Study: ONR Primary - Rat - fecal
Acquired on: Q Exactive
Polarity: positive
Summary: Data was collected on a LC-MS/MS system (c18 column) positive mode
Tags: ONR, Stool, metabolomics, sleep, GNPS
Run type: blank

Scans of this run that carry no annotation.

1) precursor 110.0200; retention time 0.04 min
72.9374 0.04
77.9991 0.12
81.0338 0.03
87.0042 1.00
90.9478 0.04
96.0094 0.11

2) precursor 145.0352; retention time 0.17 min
62.9295 0.08
72.0811 0.02
84.9599 0.77
85.9633 0.04
97.0075 0.08
100.1120 0.02
102.9704 0.13
103.9556 0.03
120.9810 0.03
121.9663 0.36
122.0193 1.00
126.9562 0.03

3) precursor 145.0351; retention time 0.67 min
62.9294 0.03
78.9973 0.05
84.9599 0.67
85.9633 0.03
97.0078 0.05
102.9703 0.10
103.9557 0.02
104.0086 0.02
120.9810 0.05
121.9664 0.27
122.0193 1.00

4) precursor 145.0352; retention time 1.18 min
62.9295 0.06
84.9598 0.61
85.9632 0.03
97.0077 0.08
100.1122 0.02
102.9703 0.13
103.9558 0.02
104.0089 0.03
121.9662 0.24
122.0193 1.00

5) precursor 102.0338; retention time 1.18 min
56.9653 0.28
60.0451 0.04
71.9521 0.13
74.0606 0.04
79.0180 0.07
84.9598 1.00
97.0081 0.04

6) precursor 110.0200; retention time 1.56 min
72.9375 0.02
77.9990 0.12
87.0041 1.00
88.0046 0.04
90.9477 0.02
96.0094 0.10

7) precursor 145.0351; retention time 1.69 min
62.9295 0.05
84.9598 0.61
85.9633 0.02
97.0078 0.09
102.9700 0.09
121.9663 0.26
122.0193 1.00

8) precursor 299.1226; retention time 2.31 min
63.0711 0.06
83.0863 0.06
124.0284 0.06
255.1331 0.61
299.1234 1.00

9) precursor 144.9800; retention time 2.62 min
62.9295 0.20
100.1121 0.03
103.9556 0.12
121.9662 1.00
144.9821 0.06

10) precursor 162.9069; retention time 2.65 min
80.9481 0.13
83.9079 0.04
105.0336 1.00
107.0857 0.05

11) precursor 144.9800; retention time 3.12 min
62.9295 0.18
103.9556 0.11
121.9662 1.00
144.9822 0.05

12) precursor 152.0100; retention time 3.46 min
78.9988 0.06
88.0043 1.00
89.0021 0.15
97.0096 0.49
98.0070 0.08
100.0143 0.14
111.0202 0.24
115.9641 0.22
116.9720 0.03
117.9594 0.04
133.9745 0.13
138.9800 0.08

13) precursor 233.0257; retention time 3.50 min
61.8971 0.05
73.0289 0.07
87.9771 0.37
104.0084 1.00
147.0140 0.14
210.8981 0.07

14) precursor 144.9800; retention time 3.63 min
62.9295 0.19
103.9556 0.13
121.9662 1.00
144.9822 0.06

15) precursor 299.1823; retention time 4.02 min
53.9957 0.05
59.0377 0.06
162.9977 0.11
172.9117 0.07
253.1780 0.08
294.1602 0.07
299.1827 1.00

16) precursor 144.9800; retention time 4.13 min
62.9295 0.19
103.9556 0.12
121.9662 1.00
144.9822 0.07

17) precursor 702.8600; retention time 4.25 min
50.0783 0.02
90.9767 0.55
158.9642 0.61
226.9521 1.00
362.9284 0.12
400.0069 0.03
460.7153 0.04

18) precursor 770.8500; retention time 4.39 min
90.9766 0.58
115.1090 0.05
158.9641 0.49
226.9520 1.00
317.7365 0.06
362.9290 0.09
644.3306 0.07

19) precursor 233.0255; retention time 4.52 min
58.9649 0.07
70.8828 0.07
87.9771 0.49
104.0083 1.00
105.0037 0.10
147.0143 0.18

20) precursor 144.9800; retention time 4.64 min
62.9295 0.20
103.9556 0.13
121.9662 1.00
144.9822 0.06

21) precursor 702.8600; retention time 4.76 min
87.9773 0.02
90.9768 0.50
136.8304 0.03
158.9641 0.62
205.2623 0.03
226.9517 1.00
226.9729 0.04
227.0547 0.03
248.9042 0.03
359.6927 0.04
362.9279 0.11
496.0018 0.03

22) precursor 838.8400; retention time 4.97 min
62.8887 0.05
90.9767 0.52
101.1161 0.05
158.9639 0.56
226.9520 1.00
294.9411 0.07
319.3394 0.07
362.9256 0.10
718.9641 0.07
733.8983 0.07

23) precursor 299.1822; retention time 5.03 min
91.1036 0.05
95.1191 0.05
162.9980 0.23
218.0343 0.06
253.1783 0.07
299.1825 1.00

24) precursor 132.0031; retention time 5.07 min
54.9839 0.03
88.0043 0.88
89.0019 0.39
90.9767 1.00
91.0544 0.16
97.0096 0.54
98.0074 0.24
115.9642 0.16
117.9594 0.05

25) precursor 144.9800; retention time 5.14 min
62.9295 0.20
103.9555 0.13
121.9661 1.00
144.9821 0.06

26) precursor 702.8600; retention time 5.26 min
64.0158 0.02
76.0891 0.02
90.9768 0.55
101.8756 0.02
158.9642 0.73
226.9518 1.00
248.3026 0.03
281.2774 0.02
294.9384 0.04
362.9282 0.08
634.1620 0.03

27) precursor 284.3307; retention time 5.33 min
53.2195 0.04
59.1194 0.04
59.7982 0.04
72.7714 0.04
86.3106 0.04
96.7105 0.04
139.3800 0.04
145.2383 0.04
242.4471 0.05
243.1367 0.18
278.6719 0.05
284.3303 1.00

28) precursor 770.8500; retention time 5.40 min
75.9063 0.03
90.9767 0.62
99.8984 0.03
158.9642 0.53
226.9517 1.00
243.8068 0.05
245.7420 0.04
303.0061 0.03
362.9270 0.15
527.4088 0.04

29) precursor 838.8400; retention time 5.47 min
90.9767 0.41
114.9738 0.04
158.9641 0.60
201.2355 0.04
226.0619 0.04
226.9517 1.00
362.9318 0.14

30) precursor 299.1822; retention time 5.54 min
162.9982 0.10
174.1202 0.05
185.1432 0.06
250.1922 0.06
253.1745 0.06
264.0524 0.05
291.1976 0.06
299.1820 1.00

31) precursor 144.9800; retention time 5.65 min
62.9295 0.19
103.9555 0.12
121.9661 1.00
144.9821 0.07

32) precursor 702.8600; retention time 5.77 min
90.9767 0.63
158.9641 0.68
226.9517 1.00
294.9398 0.02
362.9250 0.12

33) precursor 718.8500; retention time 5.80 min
64.9778 0.48
90.9769 0.08
158.9646 0.07
174.9529 1.00
200.9525 0.49
226.9531 0.06
242.9414 0.22
310.9289 0.29
339.9413 0.05
359.4422 0.05
378.9173 0.22
458.0159 0.05

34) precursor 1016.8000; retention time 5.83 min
60.0464 0.07
64.9779 0.35
84.9952 0.06
116.9406 0.06
200.9524 1.00
226.9518 0.09
244.1864 0.06
286.3054 0.06
336.9286 0.25
404.9154 0.07

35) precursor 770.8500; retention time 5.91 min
90.9768 0.51
158.0974 0.05
158.9643 0.55
226.9519 1.00
280.1672 0.06
615.2433 0.07

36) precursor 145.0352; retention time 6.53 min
62.9295 0.04
84.9598 0.13
97.0077 0.09
103.9555 0.03
104.0086 0.03
121.9662 0.29
122.0193 1.00
145.0354 0.03

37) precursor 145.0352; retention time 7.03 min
84.9599 0.40
97.0078 0.07
102.9703 0.06
104.0087 0.04
121.9662 0.11
122.0193 1.00

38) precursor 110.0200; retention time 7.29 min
72.9376 0.03
77.9989 0.10
87.0041 1.00
90.9477 0.02
96.0094 0.12

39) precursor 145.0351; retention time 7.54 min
84.9598 0.55
97.0078 0.06
102.9703 0.11
104.0087 0.04
121.9662 0.18
122.0192 1.00

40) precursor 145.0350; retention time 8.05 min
84.9598 0.55
85.9630 0.03
97.0076 0.09
102.9703 0.09
103.9553 0.02
104.0086 0.02
120.9807 0.03
121.9661 0.17
122.0192 1.00
